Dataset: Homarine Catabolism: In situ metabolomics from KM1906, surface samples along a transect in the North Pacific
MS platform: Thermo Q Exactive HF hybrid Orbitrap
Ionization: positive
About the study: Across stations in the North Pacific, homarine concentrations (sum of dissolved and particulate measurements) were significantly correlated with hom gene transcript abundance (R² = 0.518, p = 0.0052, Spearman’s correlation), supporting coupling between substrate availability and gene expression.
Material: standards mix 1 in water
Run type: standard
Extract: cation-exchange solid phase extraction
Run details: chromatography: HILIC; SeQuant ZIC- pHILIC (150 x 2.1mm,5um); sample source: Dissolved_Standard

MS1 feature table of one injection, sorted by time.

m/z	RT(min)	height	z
220.916	14.48	7.3e4	-
382.837	14.48	6.0e4	-
210.016	14.48	3.7e4	-
297.898	14.48	3.1e4	-
288.990	14.48	2.3e4	-
613.160	14.48	2.2e4	-
380.936	14.48	2.1e4	-
192.006	14.50	6.8e4	-
122.984	14.50	4.3e4	-
234.935	14.50	3.8e4	-
240.906	14.50	3.1e4	-
452.853	14.50	2.4e4	-
508.848	14.50	2.3e4	-
248.022	14.50	1.8e4	-
228.957	14.50	1.8e4	-
310.921	14.51	1.1e5	-
332.903	14.51	8.6e4	-
239.923	14.51	4.7e4	-
388.898	14.51	4.0e4	-
285.964	14.51	3.7e4	-
354.885	14.51	2.3e4	-
367.913	14.51	2.2e4	-
292.024	14.51	2.0e4	-
292.942	14.51	1.9e4	-
450.902	14.51	1.9e4	-
202.997	14.51	1.9e4	-
345.931	14.51	1.9e4	-
346.926	14.51	1.7e4	-
150.979	14.53	1.1e5	-
290.931	14.53	5.4e4	-
430.871	14.53	4.6e4	-
231.998	14.53	2.8e4	-
410.881	14.53	2.6e4	-
263.994	14.53	2.3e4	-
306.852	14.53	2.3e4	-
227.240	14.53	1.7e4	-
262.051	14.53	1.7e4	-
260.002	14.55	6.9e4	-
257.933	14.55	6.3e4	-
240.957	14.55	5.9e4	-
